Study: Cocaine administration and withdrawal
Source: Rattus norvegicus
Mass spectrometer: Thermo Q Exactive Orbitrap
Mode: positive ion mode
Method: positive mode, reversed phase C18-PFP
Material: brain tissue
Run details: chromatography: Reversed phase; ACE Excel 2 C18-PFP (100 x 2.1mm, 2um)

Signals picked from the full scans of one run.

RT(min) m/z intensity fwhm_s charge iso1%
0.83 678.9 7.7e4 2 1 24
0.83 565.0 4.8e4 2 1 43
0.83 171.2 4.2e4 3 - -
0.83 365.3 3.5e4 4 1 23
0.84 486.0 1.1e5 2 - -
0.84 203.1 8.9e4 2 - -
0.84 168.1 1.3e5 2 - -
0.84 809.8 8.6e4 2 1 37
0.84 473.0 3.5e4 3 - -
0.86 159.2 3.5e4 20 - -
0.86 212.2 5.8e4 2 - -
0.86 192.1 4.2e4 5 - -
0.88 391.1 4.2e4 2 - -
0.89 130.2 7.1e4 3 - -
0.89 351.2 6.4e4 2 1 26
0.90 648.7 1.4e5 2 1 31
0.90 129.2 9.3e4 2 - -
0.90 228.1 8.4e4 2 1 27
0.90 764.7 7.4e4 3 1 28
0.90 720.0 3.6e4 3 1 34
0.90 184.3 3.3e4 5 - -
0.91 180.1 6.7e4 6 - -
0.91 267.2 7.4e4 2 1 24
0.92 249.1 8.8e4 3 1 20
0.92 143.2 3.8e4 5 - -
0.93 219.2 3.9e4 2 - -
0.94 194.2 3.8e4 4 - -
0.94 391.1 3.6e4 2 1 30
0.94 212.2 3.5e4 2 - -
0.94 368.9 3.9e4 2 - -
0.95 257.1 1.4e5 2 1 19
0.95 141.2 4.5e4 2 - -
0.95 416.1 3.6e4 2 - -
0.96 666.2 1.5e5 3 - -
0.96 154.1 6.4e4 2 - -
0.96 348.2 4.9e4 2 1 18
0.96 256.2 4.4e4 2 - -
0.96 720.0 3.6e4 2 1 31
0.96 534.1 1.5e5 2 1 23
0.96 207.1 8.3e4 2 - -
0.97 209.9 1.4e5 3 1 12
0.98 209.2 4.9e4 3 - -
0.98 521.9 4.5e4 2 1 24
0.99 487.0 1.5e5 2 1 18
0.99 360.4 8.7e4 2 1 20
0.99 318.9 4.5e4 2 - -
0.99 177.2 4.2e4 5 - -
0.99 361.0 3.3e4 3 - -
1.00 263.1 3.4e4 2 - -
1.00 425.1 7.3e4 2 1 23
1.00 265.1 6.0e4 2 - -
1.00 311.9 5.7e4 3 1 25
1.01 261.9 7.4e4 5 - -
1.01 157.2 6.1e4 2 - -
1.01 212.1 4.3e4 2 - -
1.02 946.1 1.4e5 2 1 36
1.02 219.1 6.9e4 3 - -
1.02 242.7 5.2e4 3 - -
1.03 926.8 4.8e4 6 - -
1.03 837.6 4.3e4 7 - -
1.03 845.3 1.2e5 5 - -
1.04 148.1 9.4e4 4 - -
1.04 274.0 5.1e4 2 1 28
1.04 855.7 4.9e4 4 - -
1.04 164.1 4.3e4 5 - -
1.05 882.0 5.0e4 7 - -
1.06 245.1 1.3e5 2 - -
1.06 114.2 6.3e4 8 - -
1.06 180.1 4.6e4 8 - -
1.06 182.0 4.2e4 7 - -
1.07 641.8 8.7e4 2 1 24
1.07 856.6 4.4e4 3 - -
1.07 247.1 4.1e4 2 - -
1.08 227.6 7.5e4 3 - -
1.08 454.2 4.7e4 3 1 34
1.08 162.2 3.8e4 8 - -
1.08 256.2 1.4e5 2 1 17
1.10 338.8 1.2e5 2 1 23
1.10 203.2 1.1e5 2 - -
1.10 229.9 5.4e4 2 - -
1.10 204.2 5.3e4 3 - -
1.10 313.9 4.2e4 3 - -
1.10 91.2 1.2e5 3 - -
1.10 167.1 5.0e4 8 - -
1.10 109.1 4.1e4 3 - -
1.10 108.2 3.6e4 3 - -
1.10 192.2 3.2e4 3 - -
1.11 344.9 4.4e4 2 - -
1.12 185.1 1.2e5 2 - -
1.12 352.8 7.1e4 2 1 31
1.12 336.2 5.0e4 3 - -
1.12 186.9 4.4e4 2 - -
1.12 417.2 4.2e4 2 1 25
1.12 371.1 3.8e4 2 - -
1.12 849.2 3.7e4 2 - -
1.12 981.1 6.3e4 1 - -
1.12 924.9 6.1e4 2 - -
1.12 840.0 5.4e4 3 1 46
1.12 838.7 4.6e4 2 1 76
1.13 488.5 1.5e5 2 1 30
1.13 840.6 5.7e4 2 - -
1.14 655.7 1.1e5 2 - -
1.14 656.5 1.1e5 2 1 31
1.14 107.2 9.3e4 2 - -
1.14 136.2 8.5e4 2 - -
1.14 487.9 8.4e4 3 - -
1.14 908.1 4.4e4 2 1 77
1.14 327.5 3.8e4 2 - -
1.14 907.0 3.7e4 3 - -
1.14 301.7 1.5e5 2 - -
1.14 485.6 7.8e4 2 1 22
1.14 824.4 6.7e4 1 - -
1.14 655.4 6.2e4 3 - -
1.14 213.1 4.0e4 3 - -
1.14 823.5 3.6e4 2 - -
1.15 300.7 1.1e5 1 - -
1.15 296.9 9.5e4 2 - -
1.15 198.1 7.6e4 3 - -
1.15 298.8 7.4e4 1 - -
1.15 104.2 5.7e4 2 - -
1.15 294.0 5.4e4 2 1 26
1.15 133.2 5.1e4 3 - -
1.15 297.8 1.3e5 1 - -
1.15 316.9 1.3e5 1 - -
1.15 297.1 7.6e4 3 - -
1.15 261.2 7.3e4 2 - -
1.16 215.2 7.0e4 2 - -
1.16 262.2 6.8e4 2 1 24
1.16 454.1 6.4e4 4 1 27
1.16 319.3 4.0e4 2 - -
1.16 288.9 3.5e4 2 - -
1.17 247.2 1.4e5 2 1 20
1.17 250.1 1.2e5 2 1 21
1.17 415.6 1.0e5 1 1 25
1.17 258.2 8.0e4 2 - -
1.17 273.0 4.4e4 2 1 27
1.17 113.2 4.9e4 3 - -
1.17 189.2 3.9e4 2 - -
1.19 224.1 5.7e4 5 - -
1.19 80.3 5.3e4 4 - -
1.19 88.2 5.0e4 5 - -
1.20 990.2 1.1e5 4 - -
1.20 227.5 4.9e4 6 - -
1.21 585.5 3.4e4 2 - -
1.21 596.4 3.3e4 3 - -
1.22 324.0 9.0e4 2 - -
1.22 576.8 4.4e4 3 - -
1.22 594.3 3.9e4 3 1 22
1.23 666.5 1.3e5 3 1 26
1.23 675.9 7.3e4 2 - -
1.23 677.5 4.2e4 4 - -
1.24 756.3 1.5e5 3 - -
1.24 666.4 1.2e5 3 - -
1.24 675.2 1.1e5 3 - -
1.24 648.8 1.0e5 2 1 41
1.24 667.1 8.6e4 4 - -
1.24 211.1 4.2e4 3 - -
1.25 729.9 1.2e5 3 1 62
1.25 765.7 4.7e4 2 1 62
1.25 756.0 1.2e5 2 1 77
1.25 972.9 8.4e4 5 - -
1.25 460.0 7.2e4 1 1 21
1.25 896.6 4.7e4 3 1 16
1.26 346.2 1.4e5 3 1 21
1.26 810.9 1.3e5 3 1 47
1.26 819.3 8.6e4 3 - -
1.26 830.0 6.2e4 3 1 44
1.26 846.6 4.7e4 2 - -
1.26 839.7 4.3e4 1 1 25
1.26 325.1 4.1e4 4 1 27
1.26 144.2 3.5e4 4 - -
1.27 918.2 1.2e5 3 1 21
1.27 918.9 9.4e4 3 1 18
1.27 999.6 7.5e4 3 - -
1.27 892.1 6.4e4 3 1 76
1.27 341.9 3.6e4 4 1 20
1.28 360.2 6.6e4 2 - -
1.28 976.9 5.9e4 3 1 53
1.28 904.6 5.3e4 1 - -
1.28 896.0 4.1e4 3 - -
1.28 965.6 4.1e4 2 1 32
1.28 977.1 1.1e5 2 1 28
1.28 973.2 6.0e4 2 1 86
1.28 999.1 5.5e4 4 - -
1.28 900.3 5.2e4 3 - -
1.28 305.1 4.3e4 1 - -
1.29 282.0 8.3e4 2 - -
1.29 478.2 6.7e4 2 1 25
1.29 983.7 3.8e4 4 - -
1.30 269.2 7.3e4 2 1 27
1.30 177.1 6.0e4 2 - -
1.30 147.1 1.2e5 3 - -
1.30 279.4 9.3e4 8 - -
1.30 442.1 6.9e4 2 1 24
1.30 242.2 5.1e4 12 - -
1.30 205.2 4.3e4 5 - -
1.31 162.0 1.3e5 3 - -
1.31 223.1 9.0e4 2 - -
1.31 387.2 8.5e4 2 1 19
1.31 353.8 5.7e4 1 1 28
1.31 368.9 5.5e4 2 - -
1.31 253.2 3.8e4 2 - -
1.31 298.1 4.3e4 2 - -
1.32 148.1 7.0e4 4 - -
1.33 193.2 5.9e4 2 - -
1.33 157.2 5.1e4 2 - -
1.33 189.3 4.4e4 3 - -
1.34 488.1 1.3e5 3 - -
1.34 330.0 1.2e5 2 - -
1.34 592.6 7.5e4 2 1 19
1.34 433.7 6.7e4 2 1 15
1.34 113.2 5.6e4 3 - -
1.34 262.0 5.3e4 3 - -
1.34 385.3 3.6e4 2 - -
1.35 428.3 6.1e4 2 - -
1.35 607.6 5.0e4 2 1 36
1.35 674.6 4.9e4 2 - -
1.35 749.4 4.6e4 1 1 29
1.35 240.2 4.4e4 2 - -
1.35 533.9 3.6e4 2 - -
1.35 371.0 8.4e4 2 1 25
1.35 269.2 8.4e4 2 - -
1.35 533.4 4.8e4 3 - -
1.36 206.2 6.3e4 2 - -
1.36 544.0 3.3e4 2 1 23
1.37 326.2 1.3e5 2 1 22
1.37 278.2 8.6e4 2 - -
1.37 400.0 6.1e4 3 1 36
1.37 201.2 5.1e4 10 - -
1.37 203.2 3.3e4 2 - -
1.37 364.1 8.2e4 5 - -
1.38 361.2 1.3e5 2 1 30
1.38 220.9 7.2e4 2 - -
1.38 255.5 6.9e4 3 - -
1.39 96.2 5.7e4 9 - -
1.39 510.1 4.9e4 2 1 18
1.39 440.1 4.6e4 2 1 19
1.39 324.6 4.1e4 3 - -
1.39 232.2 3.9e4 2 - -
1.39 314.3 3.7e4 2 - -
1.39 530.3 3.6e4 2 1 40
1.39 383.1 1.1e5 2 1 25
1.39 353.6 8.4e4 2 1 25
1.39 180.2 8.1e4 6 - -
1.39 101.2 5.7e4 2 - -
1.39 141.2 4.4e4 4 - -
1.39 236.1 4.1e4 2 - -
1.39 310.4 3.9e4 5 - -
1.39 161.3 3.7e4 6 - -
1.40 150.2 5.8e4 4 - -
1.40 258.2 5.1e4 2 - -
1.40 331.0 5.0e4 2 - -
1.40 218.1 4.8e4 2 - -
1.40 370.0 3.5e4 2 - -
1.40 189.1 3.4e4 2 - -
1.41 311.1 6.3e4 2 - -
1.41 485.8 5.0e4 2 1 11
1.41 226.2 4.1e4 2 - -
1.41 287.2 3.3e4 4 - -
1.41 162.0 1.1e5 5 - -
1.41 364.8 7.1e4 2 - -
1.41 103.2 5.5e4 20 - -
1.42 164.2 1.3e5 2 1 20
1.42 305.3 4.0e4 4 - -
1.43 259.1 1.0e5 2 - -
1.43 288.6 5.9e4 2 - -
1.43 208.1 4.7e4 2 - -
1.43 360.0 4.1e4 2 - -
1.43 343.1 3.9e4 2 - -
1.44 175.2 1.2e5 1 - -
1.44 219.2 4.3e4 3 - -
1.44 211.1 3.5e4 3 - -
1.44 117.2 3.5e4 19 - -
1.45 176.2 4.7e4 3 - -
1.45 247.1 4.5e4 2 - -
1.45 423.9 1.2e5 2 1 25
1.45 406.8 9.9e4 3 1 18
1.47 191.9 1.5e5 2 - -
1.47 944.7 1.1e5 2 - -
1.47 943.8 9.6e4 2 - -
1.47 511.9 5.8e4 3 - -
1.47 275.3 5.2e4 4 - -
1.47 191.2 4.8e4 3 - -
1.47 446.2 3.3e4 2 - -
1.47 700.0 1.4e5 2 1 20
1.47 333.8 4.2e4 1 - -
1.47 359.4 4.2e4 2 - -
1.48 237.1 5.0e4 2 - -
1.48 248.9 4.7e4 2 - -
1.49 288.3 6.6e4 2 1 27
1.49 105.2 5.0e4 3 - -
1.49 389.8 4.5e4 3 - -
1.49 439.9 5.1e4 2 - -
1.49 567.0 4.0e4 2 - -
1.50 819.7 1.0e5 2 1 36
1.50 152.2 5.8e4 2 - -
1.50 834.6 3.6e4 2 1 42
1.50 804.5 1.0e5 1 1 37
1.50 279.1 9.5e4 2 1 24
1.50 176.2 6.7e4 2 - -
1.50 431.1 6.3e4 2 1 27
1.50 329.0 6.1e4 2 1 23
1.50 966.7 5.4e4 2 1 47
1.50 215.2 4.3e4 3 - -
1.50 385.8 4.0e4 2 - -
1.51 96.4 1.4e5 3 - -
1.51 698.8 1.3e5 2 - -
1.51 138.2 6.8e4 2 - -
1.51 818.5 3.6e4 3 - -
1.52 194.9 1.1e5 2 - -
1.52 278.4 5.4e4 2 - -
1.52 561.8 4.2e4 2 - -
1.52 355.1 3.8e4 2 - -
1.53 261.4 6.4e4 3 - -
1.54 375.1 1.0e5 2 - -
1.54 249.0 5.5e4 3 - -
1.54 438.1 4.1e4 4 - -
1.55 379.9 1.1e5 3 - -
1.55 541.5 4.8e4 2 - -
1.55 257.2 4.4e4 3 1 26
1.55 397.1 3.7e4 3 - -
1.55 255.4 3.6e4 5 - -
1.55 586.0 3.3e4 3 - -
1.56 586.6 4.5e4 2 1 46
1.57 379.3 4.5e4 2 - -
1.57 281.2 4.2e4 2 - -
1.57 289.9 3.8e4 2 - -
1.57 316.3 5.1e4 2 - -
1.57 140.1 5.1e4 2 - -
1.57 302.9 5.0e4 2 - -
1.57 253.1 4.9e4 2 - -
1.57 125.1 3.9e4 19 - -
1.57 203.2 3.6e4 5 - -
1.58 310.2 4.2e4 5 - -
1.58 271.2 8.2e4 2 - -
1.59 237.2 5.8e4 2 - -
1.60 243.3 9.8e4 2 - -
1.60 485.4 5.9e4 2 1 24
1.60 504.7 9.9e4 2 - -
1.60 586.5 7.7e4 2 1 31
1.60 189.1 4.9e4 2 - -
1.61 504.0 4.8e4 2 - -
1.61 226.2 4.4e4 2 - -
1.61 472.8 4.1e4 2 1 26
1.62 216.2 3.4e4 4 - -
1.62 170.2 3.4e4 20 - -
1.63 221.1 6.5e4 2 - -
1.64 259.1 8.3e4 2 - -
1.64 577.8 3.7e4 2 1 29
1.64 253.2 6.5e4 2 - -
1.64 569.1 4.1e4 2 1 18
1.64 239.2 3.6e4 7 - -
1.65 339.2 7.1e4 2 1 32
1.65 427.2 5.9e4 2 - -
1.65 234.1 4.8e4 3 - -
1.65 455.5 3.9e4 2 - -
1.66 456.1 1.0e5 5 - -
1.66 227.9 7.5e4 2 - -
1.66 162.1 6.9e4 18 - -
1.66 264.1 6.2e4 3 - -
1.66 360.2 3.9e4 2 - -
1.66 311.2 4.4e4 2 1 32
1.67 182.1 4.1e4 19 - -
1.68 298.1 5.9e4 2 - -
1.68 479.5 5.1e4 2 - -
1.68 302.2 4.5e4 2 - -
1.68 359.7 3.3e4 2 - -
1.69 319.3 8.5e4 7 - -
1.69 412.0 5.0e4 2 - -
1.69 283.1 4.4e4 3 - -
1.70 179.2 6.3e4 2 - -
1.70 117.2 3.4e4 20 - -
1.70 460.1 3.6e4 2 - -
1.71 404.2 5.5e4 2 - -
1.71 339.2 4.2e4 2 - -
1.72 217.2 9.0e4 3 - -
1.73 366.2 1.3e5 2 1 22
1.73 413.1 9.9e4 2 - -
1.73 414.1 5.9e4 2 - -
1.73 241.3 3.7e4 3 - -
1.73 213.1 3.4e4 6 - -
1.73 100.2 9.1e4 2 - -
1.74 150.1 1.2e5 2 - -
1.74 267.1 4.9e4 2 - -
1.75 416.3 7.5e4 2 - -
1.75 485.4 6.2e4 2 1 29
1.75 505.7 5.7e4 2 1 40
1.75 352.9 4.9e4 2 - -
1.75 551.1 4.5e4 2 - -
1.75 192.2 3.8e4 2 - -
1.75 505.1 3.5e4 2 - -
1.75 456.8 5.0e4 2 - -
1.75 269.1 4.1e4 2 - -
1.76 223.3 4.6e4 3 - -
1.76 519.8 4.5e4 2 - -
1.77 283.0 1.2e5 2 1 21
1.77 301.1 6.8e4 2 - -
1.77 346.1 5.1e4 9 - -
1.77 282.4 3.8e4 3 - -
1.77 300.4 3.4e4 2 - -
